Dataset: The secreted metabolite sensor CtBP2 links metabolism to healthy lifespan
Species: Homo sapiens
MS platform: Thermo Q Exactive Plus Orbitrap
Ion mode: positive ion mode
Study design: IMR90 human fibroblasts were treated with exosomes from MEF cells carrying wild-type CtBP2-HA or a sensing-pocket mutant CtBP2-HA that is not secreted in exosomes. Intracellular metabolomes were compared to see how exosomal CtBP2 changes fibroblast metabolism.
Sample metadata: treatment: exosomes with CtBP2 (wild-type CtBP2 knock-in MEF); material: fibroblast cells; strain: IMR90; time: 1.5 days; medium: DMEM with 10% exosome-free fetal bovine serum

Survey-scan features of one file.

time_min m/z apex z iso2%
4.79 77.023 1.6e4 - -
4.80 74.096 5.3e4 - -
4.80 99.044 1.2e4 - -
4.81 119.019 6.0e4 1 15
4.81 132.958 2.0e4 - -
4.81 156.042 1.9e4 1 -
4.81 139.027 1.8e4 - -
4.82 151.045 3.6e4 - -
4.83 146.974 1.2e4 - -
4.84 624.033 1.8e4 - -
4.85 215.128 1.8e4 - -
4.86 167.013 3.0e4 - -
4.86 175.144 1.4e4 - -
4.89 69.112 1.2e4 - -
4.90 167.013 3.2e4 - -
4.91 115.075 1.4e4 - -
4.95 188.175 1.9e4 - -
4.96 118.086 1.1e5 - -
4.96 61.028 1.0e5 - -
4.97 167.013 2.9e4 - -
5.01 141.091 1.6e4 - -
5.02 69.113 5.1e4 - -
5.02 391.283 2.5e4 - -
5.02 218.138 1.4e4 - -
5.02 215.212 1.2e4 - -
5.03 88.112 3.6e4 - -
5.05 74.060 6.0e4 - -
5.05 132.958 1.4e4 - -
5.06 123.014 1.1e5 - -
5.06 151.045 1.0e5 1 13
5.06 151.009 6.9e4 1 -
5.06 165.024 6.1e4 - -
5.06 139.027 4.6e4 - -
5.06 138.030 4.4e4 - -
5.06 156.042 4.1e4 - -
5.06 105.003 4.0e4 - -
5.06 149.029 4.0e4 - -
5.06 181.987 3.9e4 - -
5.06 73.330 1.9e4 - -
5.06 121.016 1.8e4 - -
5.06 227.068 1.6e4 - -
5.06 125.011 1.6e4 - -
5.06 120.020 1.4e4 - -
5.06 243.099 1.3e4 - -
5.06 213.052 1.2e4 - -
5.06 133.034 1.2e4 - -
5.08 296.269 1.4e4 - -
5.11 202.628 1.7e4 - -
5.14 266.108 1.9e4 - -
5.14 144.048 1.8e4 - -
5.14 103.075 1.2e4 - -
5.15 149.597 1.3e5 - -
5.15 118.122 1.1e5 1 -
5.15 111.092 3.9e4 - -
5.15 104.107 3.6e4 - -
5.15 116.107 2.7e4 - -
5.15 150.099 2.2e4 - -
5.15 102.091 1.8e4 - -
5.15 126.102 1.6e4 1 -
5.15 124.087 1.6e4 - -
5.15 128.118 1.3e4 - -
5.16 214.191 1.6e4 1 -
5.17 204.134 1.0e5 1 -
5.17 216.632 1.7e4 2 -
5.17 102.571 1.2e4 - -
5.19 195.621 1.4e4 - -
5.19 132.958 1.3e4 - -
5.19 61.040 1.3e4 - -
5.20 87.080 4.0e4 - -
5.21 119.019 1.0e5 1 13
5.21 123.014 1.0e5 - -
5.21 88.076 1.0e5 1 -
5.21 151.045 8.3e4 1 3
5.21 151.009 5.8e4 - -
5.21 165.024 5.1e4 - -
5.21 139.027 3.7e4 - -
5.21 105.003 3.7e4 - -
5.21 138.030 3.7e4 - -
5.21 149.029 3.3e4 - -
5.21 156.042 3.1e4 - -
5.21 227.068 1.5e4 - -
5.21 125.011 1.3e4 - -
5.22 709.096 4.7e4 1 -
5.22 107.053 1.3e4 - -
5.22 156.077 1.2e4 - -
5.23 69.113 4.1e4 - -
5.23 132.077 3.1e4 - -
5.23 271.238 2.7e4 - -
5.23 222.170 1.3e4 - -
5.24 157.086 1.3e4 - -
5.24 200.103 1.6e4 - -
5.24 201.112 1.5e4 - -
5.24 113.060 1.3e4 - -
5.26 232.140 6.5e4 1 -
5.27 167.013 4.6e4 - -
5.27 667.086 2.9e4 - -
5.27 205.143 1.9e4 1 -
5.27 101.060 1.3e4 - -
5.28 118.086 1.1e5 - -
5.30 114.060 1.3e5 - -
